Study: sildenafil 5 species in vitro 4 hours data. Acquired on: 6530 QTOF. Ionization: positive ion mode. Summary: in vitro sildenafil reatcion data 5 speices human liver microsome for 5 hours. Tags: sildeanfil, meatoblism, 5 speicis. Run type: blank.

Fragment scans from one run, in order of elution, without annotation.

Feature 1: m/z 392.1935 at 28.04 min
-----
100.046 | 999;
100.099 | 98;
101.069 | 191;
105.071 | 181;
147.990 | 53;
166.030 | 223;
179.060 | 283;
179.115 | 87;
207.078 | 468;
212.130 | 200;
237.824 | 61;
253.242 | 53;
253.722 | 72;
279.113 | 113
-----

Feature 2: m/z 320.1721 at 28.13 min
-----
100.047 | 999;
101.045 | 836;
110.986 | 534;
119.016 | 207;
120.048 | 316;
122.951 | 195;
125.062 | 119;
128.981 | 148;
143.036 | 81;
153.102 | 501;
170.165 | 119;
172.081 | 433;
205.941 | 179;
289.210 | 82
-----

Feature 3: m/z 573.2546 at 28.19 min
-----
137.054 | 29;
181.084 | 28;
183.035 | 70;
253.119 | 33;
273.036 | 32;
343.143 | 128;
344.140 | 28;
345.146 | 98;
403.229 | 27;
414.181 | 46;
435.809 | 22;
501.231 | 77;
502.239 | 29;
573.255 | 999
-----

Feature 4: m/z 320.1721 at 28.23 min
-----
100.046 | 999;
100.105 | 66;
108.099 | 105;
121.088 | 82;
125.057 | 67;
143.937 | 66;
179.995 | 82;
184.906 | 149;
189.937 | 55;
193.090 | 64;
198.930 | 114;
202.906 | 48;
244.875 | 50;
302.021 | 165
-----

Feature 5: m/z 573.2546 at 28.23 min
-----
100.046 | 62;
222.080 | 36;
227.907 | 21;
237.097 | 15;
299.061 | 16;
325.130 | 23;
343.133 | 260;
344.140 | 25;
429.197 | 25;
458.428 | 18;
501.234 | 120;
502.244 | 134;
567.130 | 15;
573.251 | 999
-----

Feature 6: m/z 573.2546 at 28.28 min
-----
197.073 | 52;
254.109 | 41;
259.131 | 27;
271.115 | 59;
272.119 | 33;
325.127 | 21;
343.132 | 284;
413.188 | 37;
414.196 | 43;
485.193 | 27;
501.227 | 205;
502.236 | 43;
517.193 | 27;
573.251 | 999
-----

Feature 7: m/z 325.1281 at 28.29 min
-----
112.970 | 169;
116.921 | 65;
123.043 | 149;
129.957 | 204;
151.037 | 209;
174.960 | 261;
176.887 | 338;
191.015 | 164;
191.052 | 101;
192.892 | 125;
195.251 | 65;
202.909 | 999;
203.007 | 72;
204.919 | 251
-----

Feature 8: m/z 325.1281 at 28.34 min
-----
102.950 | 427;
103.065 | 309;
107.086 | 641;
116.056 | 309;
129.911 | 999;
153.021 | 767;
190.877 | 212;
202.909 | 829;
216.146 | 703;
220.927 | 664;
237.979 | 777;
246.876 | 358;
254.207 | 467;
320.068 | 450
-----

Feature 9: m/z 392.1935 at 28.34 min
-----
109.066 | 999;
119.033 | 326;
122.074 | 196;
125.056 | 308;
143.088 | 238;
174.012 | 638;
182.901 | 240;
196.915 | 249;
196.949 | 149;
220.912 | 189;
223.187 | 221;
234.977 | 350;
304.800 | 265;
306.145 | 194
-----

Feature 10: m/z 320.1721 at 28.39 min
-----
100.048 | 999;
125.100 | 102;
126.873 | 205;
154.917 | 117;
162.090 | 147;
178.996 | 153;
198.939 | 260;
202.908 | 191;
202.977 | 82;
206.950 | 50;
220.911 | 117;
220.944 | 49;
227.140 | 178;
256.829 | 237
-----

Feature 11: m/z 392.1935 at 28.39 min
-----
100.046 | 999;
157.101 | 744;
163.030 | 280;
168.118 | 60;
173.071 | 155;
201.133 | 91;
207.032 | 554;
211.989 | 164;
227.071 | 222;
232.916 | 61;
241.136 | 83;
259.064 | 250;
302.350 | 60;
344.655 | 62
-----

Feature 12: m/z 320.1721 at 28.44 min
-----
100.050 | 999;
101.855 | 76;
117.065 | 275;
126.063 | 181;
126.101 | 104;
140.911 | 332;
142.927 | 130;
174.094 | 70;
174.932 | 123;
174.966 | 91;
181.218 | 124;
183.061 | 373;
184.944 | 76;
202.914 | 420
-----

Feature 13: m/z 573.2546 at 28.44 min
-----
140.063 | 77;
211.082 | 14;
271.122 | 88;
325.133 | 76;
343.138 | 203;
344.132 | 54;
344.185 | 22;
352.036 | 29;
371.108 | 24;
377.186 | 19;
471.153 | 20;
501.229 | 164;
502.230 | 98;
573.252 | 999
-----

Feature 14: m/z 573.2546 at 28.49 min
-----
185.005 | 53;
209.076 | 76;
253.109 | 34;
271.115 | 61;
325.123 | 30;
341.158 | 43;
343.135 | 290;
344.148 | 91;
362.147 | 59;
369.144 | 17;
378.655 | 17;
501.227 | 37;
502.235 | 36;
573.255 | 999
-----

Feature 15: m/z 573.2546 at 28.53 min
-----
100.051 | 73;
145.098 | 58;
266.088 | 64;
271.120 | 98;
272.121 | 75;
295.179 | 75;
325.124 | 55;
343.137 | 597;
344.146 | 70;
345.142 | 73;
413.818 | 36;
501.228 | 391;
502.249 | 38;
573.249 | 999
-----

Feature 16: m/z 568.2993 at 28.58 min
-----
100.048 | 999;
101.055 | 226;
117.055 | 80;
126.099 | 69;
167.107 | 73;
278.894 | 139;
337.125 | 48
-----

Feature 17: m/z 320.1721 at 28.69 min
-----
100.048 | 999;
104.041 | 678;
114.927 | 174;
119.079 | 297;
133.101 | 271;
159.979 | 332;
174.924 | 185;
175.026 | 173;
182.919 | 291;
186.910 | 316;
202.900 | 227;
220.921 | 245;
230.040 | 351;
262.147 | 201
-----

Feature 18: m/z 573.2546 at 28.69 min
-----
133.079 | 26;
141.070 | 21;
152.035 | 22;
220.920 | 30;
269.102 | 28;
271.118 | 75;
325.130 | 50;
343.139 | 333;
344.144 | 29;
345.135 | 42;
413.152 | 21;
501.230 | 144;
502.234 | 26;
573.250 | 999
-----

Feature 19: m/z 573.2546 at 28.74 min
-----
181.042 | 61;
205.076 | 39;
253.108 | 24;
271.111 | 73;
325.130 | 37;
343.137 | 222;
344.143 | 129;
368.797 | 25;
409.139 | 25;
476.199 | 30;
485.196 | 47;
501.232 | 176;
503.231 | 31;
573.254 | 999
-----

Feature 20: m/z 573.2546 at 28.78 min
-----
123.078 | 35;
133.089 | 27;
179.098 | 35;
209.072 | 19;
253.105 | 42;
343.138 | 406;
344.133 | 56;
501.233 | 223;
502.245 | 55;
504.282 | 18;
569.248 | 21;
573.256 | 999
-----

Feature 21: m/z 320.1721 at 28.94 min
-----
100.048 | 999;
107.047 | 189;
113.057 | 141;
118.080 | 125;
122.959 | 43;
128.070 | 130;
145.094 | 80;
152.903 | 101;
178.944 | 210;
178.977 | 45;
202.908 | 129;
230.874 | 229;
279.235 | 82;
279.303 | 44
-----

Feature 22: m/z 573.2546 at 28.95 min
-----
100.035 | 39;
155.035 | 42;
255.133 | 49;
271.115 | 82;
272.110 | 37;
327.086 | 40;
343.138 | 695;
344.143 | 42;
345.133 | 39;
429.206 | 46;
458.199 | 68;
501.234 | 187;
502.235 | 135;
573.251 | 999
-----

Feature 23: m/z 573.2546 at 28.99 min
-----
100.044 | 58;
140.068 | 25;
158.097 | 28;
161.905 | 74;
171.072 | 46;
325.121 | 26;
343.135 | 332;
344.131 | 58;
369.141 | 36;
501.227 | 107;
502.233 | 146;
503.193 | 27;
516.227 | 21;
573.254 | 999
-----

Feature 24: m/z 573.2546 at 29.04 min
-----
103.038 | 54;
141.106 | 36;
217.107 | 29;
249.141 | 37;
271.114 | 28;
325.119 | 53;
343.138 | 559;
344.149 | 75;
388.995 | 28;
403.190 | 57;
406.802 | 82;
501.232 | 228;
503.248 | 30;
573.254 | 999
-----

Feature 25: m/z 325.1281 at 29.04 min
-----
100.972 | 191;
111.104 | 88;
123.076 | 414;
125.095 | 999;
132.895 | 172;
133.100 | 434;
150.962 | 817;
166.080 | 138;
167.082 | 379;
174.937 | 99;
176.884 | 255;
194.885 | 119;
208.906 | 113;
249.979 | 367
-----

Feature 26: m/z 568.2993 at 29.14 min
-----
100.048 | 999;
101.050 | 131;
144.078 | 105;
171.063 | 40;
203.109 | 43;
213.078 | 43;
242.157 | 56;
272.105 | 54;
283.116 | 58
-----

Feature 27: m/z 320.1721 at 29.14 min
-----
100.050 | 999;
101.064 | 213;
108.043 | 149;
112.895 | 213;
112.931 | 381;
118.088 | 115;
119.086 | 462;
128.935 | 186;
132.102 | 178;
133.099 | 455;
198.903 | 99;
202.904 | 555;
232.867 | 109;
295.186 | 250
-----

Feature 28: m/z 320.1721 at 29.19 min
-----
100.015 | 140;
100.046 | 999;
108.032 | 173;
118.074 | 200;
122.941 | 288;
125.052 | 176;
126.011 | 75;
140.907 | 531;
142.074 | 342;
179.106 | 220;
182.920 | 89;
202.908 | 252;
214.872 | 169;
239.118 | 543
-----

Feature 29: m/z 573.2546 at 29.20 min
-----
165.044 | 27;
198.125 | 74;
253.103 | 19;
321.859 | 37;
343.140 | 388;
344.141 | 66;
345.141 | 30;
429.195 | 18;
485.206 | 54;
501.237 | 154;
502.235 | 107;
503.265 | 21;
573.253 | 999
-----

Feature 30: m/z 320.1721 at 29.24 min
-----
100.047 | 999;
105.073 | 103;
114.985 | 127;
149.101 | 66;
167.052 | 128;
170.969 | 148;
199.071 | 113;
217.038 | 44;
222.968 | 47;
285.087 | 60;
289.082 | 226
-----

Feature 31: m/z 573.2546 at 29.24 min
-----
133.083 | 33;
142.935 | 29;
214.913 | 20;
271.115 | 117;
340.335 | 22;
343.140 | 318;
344.141 | 33;
375.191 | 19;
430.203 | 20;
470.262 | 31;
485.210 | 20;
501.229 | 101;
502.234 | 85;
573.253 | 999
-----

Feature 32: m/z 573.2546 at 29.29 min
-----
133.087 | 26;
171.093 | 35;
219.068 | 38;
253.102 | 37;
271.120 | 69;
274.191 | 54;
293.049 | 42;
325.120 | 26;
343.143 | 212;
345.138 | 30;
485.199 | 51;
501.231 | 112;
502.230 | 52;
573.255 | 999
-----

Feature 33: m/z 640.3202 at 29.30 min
-----
100.050 | 999;
117.060 | 109;
120.082 | 69;
123.062 | 43;
136.065 | 711;
136.136 | 47;
143.084 | 59;
180.077 | 54;
239.134 | 62;
289.108 | 80;
368.809 | 62;
428.029 | 91;
563.388 | 68;
583.260 | 52
-----

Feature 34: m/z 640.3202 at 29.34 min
-----
100.050 | 999;
100.123 | 51;
100.901 | 45;
101.049 | 207;
136.063 | 521;
155.075 | 82;
199.105 | 57;
207.082 | 106;
253.124 | 61;
271.116 | 50;
440.143 | 87;
508.027 | 48;
523.093 | 69;
573.255 | 300
-----

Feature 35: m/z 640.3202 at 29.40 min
-----
100.048 | 999;
100.130 | 53;
101.053 | 95;
136.063 | 497;
139.034 | 80;
195.068 | 151;
334.031 | 48;
556.035 | 69;
573.266 | 96;
574.253 | 55
-----

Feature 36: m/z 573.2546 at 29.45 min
-----
187.102 | 38;
271.115 | 47;
325.134 | 47;
343.133 | 460;
344.134 | 88;
346.151 | 24;
352.162 | 36;
441.207 | 36;
501.217 | 188;
502.238 | 40;
503.239 | 31;
528.329 | 44;
531.228 | 21;
573.254 | 999
-----

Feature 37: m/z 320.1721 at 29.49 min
-----
100.025 | 131;
100.050 | 924;
118.077 | 188;
118.921 | 242;
130.956 | 165;
133.104 | 136;
143.927 | 186;
155.072 | 219;
156.968 | 496;
182.934 | 307;
184.900 | 182;
202.909 | 999;
203.050 | 174;
234.183 | 110
-----

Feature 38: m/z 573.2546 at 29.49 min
-----
125.059 | 85;
207.023 | 101;
253.101 | 40;
271.117 | 55;
325.142 | 29;
343.138 | 343;
344.139 | 113;
350.889 | 30;
358.837 | 34;
363.044 | 33;
403.181 | 30;
501.221 | 170;
502.235 | 61;
573.255 | 999
-----

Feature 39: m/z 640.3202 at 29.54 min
-----
100.050 | 999;
101.051 | 472;
136.060 | 571;
142.056 | 76;
184.100 | 51;
225.055 | 170;
305.811 | 98;
343.140 | 55;
421.215 | 47;
498.767 | 70;
541.364 | 50;
559.319 | 83;
573.265 | 73
-----

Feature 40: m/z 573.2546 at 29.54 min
-----
139.076 | 56;
140.061 | 31;
153.056 | 37;
237.108 | 46;
253.106 | 36;
271.106 | 42;
289.131 | 43;
313.042 | 55;
325.116 | 61;
343.134 | 222;
344.144 | 103;
346.142 | 52;
501.233 | 113;
573.254 | 999
-----

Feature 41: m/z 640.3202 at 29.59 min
-----
100.050 | 999;
101.054 | 170;
124.129 | 53;
136.063 | 665;
137.061 | 130;
143.071 | 102;
173.075 | 63;
179.113 | 100;
311.140 | 51;
428.032 | 117;
457.076 | 170;
489.740 | 67;
573.235 | 452;
574.251 | 57
-----

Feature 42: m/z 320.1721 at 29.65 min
-----
100.049 | 999;
101.057 | 332;
102.102 | 59;
105.067 | 132;
118.141 | 62;
125.060 | 289;
140.953 | 302;
145.102 | 263;
151.133 | 81;
156.016 | 50;
158.869 | 197;
172.852 | 210;
189.054 | 65;
202.912 | 85
-----

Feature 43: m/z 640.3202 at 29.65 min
-----
100.049 | 999;
100.093 | 58;
101.051 | 155;
101.077 | 50;
130.063 | 128;
136.062 | 535;
159.092 | 123;
175.152 | 113;
391.159 | 46;
398.799 | 76;
441.213 | 123;
503.224 | 58;
567.221 | 74;
573.241 | 230
-----

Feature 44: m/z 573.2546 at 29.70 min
-----
109.101 | 70;
120.082 | 37;
154.057 | 59;
209.073 | 44;
211.132 | 24;
255.121 | 41;
271.109 | 25;
325.133 | 101;
343.138 | 404;
344.146 | 81;
486.191 | 29;
501.230 | 195;
503.242 | 35;
573.251 | 999
-----

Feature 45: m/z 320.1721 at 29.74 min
-----
100.051 | 999;
100.989 | 556;
101.056 | 469;
104.093 | 102;
116.004 | 234;
118.945 | 257;
119.048 | 365;
123.018 | 103;
126.053 | 119;
152.951 | 211;
160.904 | 288;
160.930 | 154;
197.103 | 166;
202.914 | 149
-----

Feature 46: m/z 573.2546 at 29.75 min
-----
103.041 | 59;
183.061 | 46;
231.099 | 37;
239.106 | 36;
325.122 | 44;
326.120 | 36;
343.141 | 282;
358.820 | 39;
457.237 | 51;
459.160 | 35;
485.205 | 70;
501.230 | 295;
503.219 | 62;
573.256 | 999
-----

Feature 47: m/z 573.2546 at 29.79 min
-----
100.052 | 102;
133.087 | 49;
271.113 | 28;
273.104 | 25;
325.126 | 126;
343.132 | 384;
343.654 | 25;
385.138 | 25;
387.124 | 24;
403.166 | 30;
485.192 | 66;
501.236 | 218;
502.236 | 100;
573.252 | 999
-----

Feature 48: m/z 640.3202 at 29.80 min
-----
100.049 | 999;
130.081 | 60;
136.061 | 378;
185.085 | 83;
197.110 | 55;
225.094 | 55;
247.107 | 176;
271.961 | 49;
295.251 | 55;
376.222 | 141;
501.225 | 69;
511.278 | 42;
573.269 | 142;
583.206 | 50
-----

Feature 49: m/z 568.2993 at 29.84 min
-----
100.049 | 999;
101.048 | 126;
103.070 | 71;
117.056 | 127
-----

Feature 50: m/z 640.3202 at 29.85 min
-----
100.045 | 999;
101.057 | 149;
103.076 | 351;
113.062 | 126;
121.064 | 132;
136.061 | 870;
137.065 | 141;
175.075 | 98;
295.150 | 162;
382.153 | 105;
410.027 | 99;
412.152 | 142;
573.242 | 437;
617.820 | 127
-----

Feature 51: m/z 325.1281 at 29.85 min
-----
105.067 | 319;
120.937 | 112;
134.962 | 100;
138.972 | 145;
144.084 | 157;
150.971 | 99;
154.866 | 338;
155.857 | 572;
191.048 | 245;
202.917 | 134;
210.884 | 187;
227.159 | 197;
315.092 | 999;
315.213 | 92
-----

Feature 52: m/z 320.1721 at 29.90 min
-----
100.047 | 999;
113.061 | 249;
115.923 | 170;
132.919 | 107;
164.940 | 250;
180.915 | 408;
180.955 | 116;
186.923 | 134;
190.125 | 107;
198.978 | 470;
202.930 | 109;
220.917 | 212;
250.172 | 215;
287.039 | 171
-----

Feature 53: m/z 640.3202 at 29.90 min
-----
100.051 | 999;
100.889 | 71;
136.062 | 768;
140.080 | 66;
143.063 | 76;
171.058 | 176;
249.112 | 173;
312.059 | 168;
385.086 | 80;
421.259 | 227;
438.184 | 122;
464.677 | 98;
491.722 | 102;
531.198 | 101
-----

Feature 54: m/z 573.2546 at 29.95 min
-----
110.027 | 34;
195.094 | 47;
209.081 | 38;
227.092 | 72;
271.119 | 49;
289.121 | 35;
343.139 | 335;
343.998 | 38;
344.143 | 93;
485.206 | 39;
501.234 | 104;
502.230 | 83;
502.350 | 43;
573.253 | 999
-----

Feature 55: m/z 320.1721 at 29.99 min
-----
100.049 | 999;
100.120 | 84;
106.062 | 254;
107.006 | 61;
110.970 | 567;
126.042 | 60;
140.958 | 213;
155.091 | 216;
173.914 | 150;
180.923 | 61;
184.933 | 270;
198.939 | 89;
220.930 | 271;
241.046 | 63
-----

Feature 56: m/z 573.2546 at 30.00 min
-----
271.120 | 98;
289.119 | 28;
297.127 | 24;
325.126 | 88;
343.136 | 291;
344.140 | 53;
432.174 | 41;
457.193 | 26;
485.217 | 30;
486.205 | 31;
501.235 | 229;
502.231 | 59;
518.231 | 35;
573.254 | 999
-----

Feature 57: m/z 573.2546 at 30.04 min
-----
124.046 | 54;
127.068 | 24;
245.092 | 24;
253.100 | 50;
256.114 | 37;
271.121 | 50;
295.125 | 24;
296.095 | 35;
343.137 | 424;
344.141 | 74;
485.149 | 25;
501.239 | 207;
502.238 | 50;
573.252 | 999
-----

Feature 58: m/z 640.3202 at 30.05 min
-----
100.051 | 999;
101.054 | 147;
101.093 | 50;
117.095 | 384;
136.063 | 209;
141.112 | 62;
215.099 | 173;
224.086 | 60;
354.990 | 76;
428.038 | 145;
505.775 | 49;
556.649 | 87;
568.106 | 69;
573.311 | 49
-----

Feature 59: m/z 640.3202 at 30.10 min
-----
100.050 | 999;
121.066 | 409;
121.122 | 61;
136.064 | 77;
166.055 | 119;
363.157 | 185;
434.144 | 67;
456.140 | 89;
561.232 | 92;
563.390 | 67;
574.240 | 93;
585.236 | 343;
606.154 | 177;
606.229 | 59
-----

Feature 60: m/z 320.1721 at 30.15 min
-----
100.047 | 999;
101.045 | 179;
109.057 | 87;
110.036 | 129;
115.004 | 48;
123.051 | 68;
129.010 | 110;
175.112 | 75;
201.869 | 201;
202.904 | 45;
216.876 | 58;
275.925 | 87
-----

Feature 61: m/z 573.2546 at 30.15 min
-----
133.085 | 62;
271.117 | 64;
341.113 | 50;
341.194 | 32;
343.140 | 280;
344.148 | 31;
345.134 | 46;
346.141 | 38;
394.191 | 36;
486.068 | 30;
501.236 | 75;
502.238 | 32;
533.223 | 31;
573.255 | 999
-----

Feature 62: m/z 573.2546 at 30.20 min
-----
138.025 | 61;
182.051 | 29;
271.121 | 53;
289.135 | 31;
319.101 | 31;
343.135 | 505;
344.140 | 45;
395.912 | 50;
457.207 | 77;
457.725 | 39;
485.185 | 48;
501.227 | 94;
502.233 | 45;
573.255 | 999
-----

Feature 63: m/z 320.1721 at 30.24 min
-----
100.050 | 999;
100.096 | 105;
119.028 | 302;
119.079 | 129;
123.082 | 131;
125.057 | 350;
132.053 | 620;
135.068 | 86;
141.942 | 79;
147.108 | 223;
149.075 | 221;
165.955 | 131;
171.080 | 169;
202.909 | 755
-----

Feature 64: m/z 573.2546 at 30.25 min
-----
110.974 | 51;
140.072 | 31;
239.111 | 65;
269.102 | 31;
271.115 | 45;
325.128 | 28;
343.139 | 308;
343.760 | 26;
344.136 | 35;
414.204 | 30;
457.190 | 46;
501.235 | 151;
502.233 | 52;
573.257 | 999
-----

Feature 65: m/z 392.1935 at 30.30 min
-----
100.048 | 999;
101.046 | 320;
103.103 | 63;
107.080 | 390;
115.866 | 68;
175.104 | 285;
190.125 | 272;
190.166 | 97;
193.083 | 360;
203.089 | 90;
230.943 | 293;
253.848 | 61;
269.146 | 97;
288.848 | 155
-----

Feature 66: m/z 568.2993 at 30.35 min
-----
100.048 | 999;
100.097 | 68;
101.047 | 258;
103.069 | 57;
133.092 | 40;
171.079 | 59;
216.097 | 108;
331.149 | 59;
334.805 | 52
-----

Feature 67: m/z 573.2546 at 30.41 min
-----
139.045 | 28;
152.044 | 30;
193.133 | 31;
213.105 | 39;
225.109 | 37;
243.121 | 31;
271.115 | 173;
296.148 | 27;
343.134 | 477;
344.140 | 92;
345.129 | 29;
501.232 | 165;
502.220 | 48;
573.250 | 999
-----

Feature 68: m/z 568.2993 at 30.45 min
-----
100.048 | 999;
101.053 | 108;
140.073 | 85;
153.061 | 71;
251.089 | 55;
297.111 | 58
-----

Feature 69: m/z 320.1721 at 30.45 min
-----
100.045 | 639;
101.058 | 241;
125.062 | 999;
128.061 | 531;
134.018 | 173;
154.968 | 156;
155.080 | 205;
162.905 | 485;
167.023 | 176;
186.911 | 394;
202.907 | 627;
220.924 | 715;
236.002 | 317;
280.088 | 312
-----

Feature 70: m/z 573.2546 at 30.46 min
-----
170.055 | 25;
253.107 | 48;
271.108 | 37;
272.128 | 51;
325.136 | 22;
343.138 | 452;
344.135 | 122;
344.300 | 26;
388.213 | 29;
407.154 | 48;
413.185 | 23;
457.222 | 19;
501.227 | 146;
573.253 | 999
-----

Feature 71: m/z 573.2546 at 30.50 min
-----
100.045 | 38;
117.091 | 25;
155.071 | 71;
271.106 | 89;
277.077 | 24;
325.121 | 23;
343.140 | 271;
344.141 | 65;
424.951 | 32;
441.186 | 46;
501.234 | 319;
502.218 | 74;
537.155 | 36;
573.252 | 999
-----

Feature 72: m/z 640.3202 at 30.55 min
-----
100.049 | 999;
101.043 | 106;
101.067 | 78;
113.065 | 115;
136.063 | 554;
189.134 | 525;
283.263 | 89;
353.184 | 67;
361.173 | 165;
393.212 | 107;
528.129 | 68;
563.392 | 69;
573.222 | 128;
596.288 | 124
-----

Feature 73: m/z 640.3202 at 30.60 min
-----
100.046 | 999;
100.093 | 77;
136.061 | 619;
143.067 | 48;
271.109 | 59;
527.236 | 80;
553.286 | 50;
563.359 | 48;
567.170 | 63
-----

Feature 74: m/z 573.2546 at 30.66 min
-----
117.058 | 27;
120.073 | 37;
124.042 | 29;
134.087 | 17;
243.175 | 42;
253.102 | 50;
259.125 | 18;
291.189 | 22;
326.128 | 26;
343.134 | 161;
344.137 | 44;
485.195 | 21;
501.231 | 135;
573.255 | 999
-----

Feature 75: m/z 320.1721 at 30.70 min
-----
100.047 | 999;
105.074 | 46;
124.117 | 40;
140.954 | 40;
156.889 | 71;
181.092 | 95;
184.897 | 316;
192.908 | 82;
193.026 | 52;
207.954 | 45;
214.848 | 98;
215.144 | 176;
238.869 | 230
-----

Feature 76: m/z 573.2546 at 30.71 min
-----
239.104 | 37;
244.901 | 35;
253.116 | 29;
325.114 | 76;
326.113 | 60;
343.138 | 416;
344.133 | 99;
413.193 | 25;
457.186 | 28;
485.201 | 52;
501.230 | 231;
502.230 | 82;
503.246 | 29;
573.261 | 999
-----

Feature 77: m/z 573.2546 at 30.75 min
-----
165.043 | 59;
234.163 | 49;
253.103 | 42;
272.104 | 43;
289.127 | 52;
341.120 | 44;
343.134 | 341;
344.140 | 66;
429.208 | 54;
457.210 | 43;
501.232 | 293;
502.245 | 45;
517.161 | 32;
573.254 | 999
-----

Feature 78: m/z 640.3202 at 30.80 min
-----
100.046 | 999;
101.054 | 138;
117.100 | 85;
120.085 | 160;
136.062 | 713;
138.091 | 189;
209.087 | 213;
227.062 | 294;
323.070 | 104;
325.128 | 80;
445.135 | 118;
513.242 | 88;
574.244 | 92;
585.249 | 103
-----

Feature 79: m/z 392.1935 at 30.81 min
-----
100.047 | 999;
101.047 | 507;
109.111 | 81;
121.067 | 140;
147.052 | 105;
149.049 | 407;
150.883 | 156;
155.898 | 172;
171.097 | 159;
189.086 | 192;
198.886 | 190;
198.932 | 109;
255.091 | 146;
276.849 | 241
-----

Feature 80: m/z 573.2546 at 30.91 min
-----
213.078 | 26;
239.082 | 29;
253.113 | 42;
271.115 | 94;
293.186 | 31;
325.122 | 57;
326.117 | 39;
343.137 | 294;
344.141 | 37;
372.216 | 32;
372.860 | 34;
485.200 | 33;
501.245 | 110;
573.253 | 999
-----

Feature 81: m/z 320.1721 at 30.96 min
-----
100.048 | 999;
100.094 | 101;
114.956 | 102;
125.058 | 107;
143.032 | 92;
143.090 | 62;
144.916 | 115;
147.996 | 103;
152.905 | 147;
160.087 | 184;
179.079 | 161;
183.080 | 356;
202.910 | 268;
225.057 | 152
-----

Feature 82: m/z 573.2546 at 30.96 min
-----
120.075 | 35;
217.096 | 45;
260.139 | 50;
271.115 | 55;
301.151 | 25;
325.119 | 63;
343.140 | 383;
413.176 | 33;
430.215 | 47;
485.196 | 37;
489.166 | 34;
501.223 | 110;
503.245 | 44;
573.255 | 999
-----

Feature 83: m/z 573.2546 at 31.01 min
-----
147.121 | 41;
207.059 | 56;
253.101 | 28;
259.874 | 30;
271.118 | 70;
325.150 | 44;
343.137 | 338;
344.160 | 48;
401.068 | 36;
414.813 | 27;
486.197 | 41;
501.230 | 209;
502.221 | 47;
573.252 | 999
-----

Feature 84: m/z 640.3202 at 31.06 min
-----
100.050 | 999;
101.055 | 120;
136.058 | 294;
137.053 | 396;
143.069 | 109;
224.160 | 64;
279.161 | 126;
312.048 | 127;
351.052 | 70;
366.122 | 91;
467.987 | 65;
546.858 | 102;
573.245 | 120;
623.216 | 76
-----

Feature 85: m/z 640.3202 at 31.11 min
-----
100.047 | 999;
121.063 | 68;
136.064 | 106;
137.067 | 88;
326.127 | 63;
386.170 | 117;
431.039 | 57;
538.268 | 70;
573.238 | 211
-----

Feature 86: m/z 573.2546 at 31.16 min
-----
181.079 | 31;
198.082 | 81;
253.100 | 70;
271.107 | 81;
289.103 | 23;
343.139 | 307;
344.137 | 38;
345.829 | 28;
428.774 | 27;
450.801 | 27;
501.001 | 29;
501.239 | 128;
502.236 | 39;
573.251 | 999
-----

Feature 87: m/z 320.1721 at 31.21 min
-----
100.047 | 999;
109.035 | 212;
111.042 | 198;
124.941 | 156;
125.058 | 286;
132.059 | 125;
132.961 | 517;
160.887 | 234;
171.071 | 122;
181.098 | 664;
184.905 | 191;
192.939 | 206;
200.063 | 285;
220.917 | 179
-----

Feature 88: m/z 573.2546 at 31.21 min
-----
173.015 | 54;
198.055 | 43;
253.105 | 25;
259.096 | 36;
267.852 | 24;
317.092 | 23;
325.116 | 39;
343.139 | 438;
344.134 | 34;
345.138 | 50;
485.120 | 39;
501.244 | 73;
502.232 | 57;
573.254 | 999
-----

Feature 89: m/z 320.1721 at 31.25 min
-----
100.046 | 999;
107.087 | 189;
113.962 | 287;
125.057 | 259;
129.069 | 287;
160.907 | 461;
169.107 | 155;
171.065 | 452;
175.075 | 428;
188.912 | 164;
189.109 | 216;
202.907 | 238;
204.051 | 203;
205.101 | 308
-----

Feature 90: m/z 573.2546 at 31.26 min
-----
174.074 | 72;
207.071 | 28;
253.118 | 66;
271.112 | 39;
289.125 | 26;
325.143 | 41;
343.135 | 385;
344.147 | 71;
344.791 | 50;
439.228 | 68;
485.202 | 53;
501.235 | 202;
502.223 | 38;
573.258 | 999
-----

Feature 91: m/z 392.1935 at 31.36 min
-----
100.045 | 999;
102.095 | 242;
117.061 | 663;
167.028 | 123;
167.990 | 98;
173.136 | 142;
197.021 | 134;
211.141 | 373;
219.064 | 271;
232.869 | 124;
235.883 | 146;
254.991 | 117;
274.854 | 152;
282.040 | 98
-----
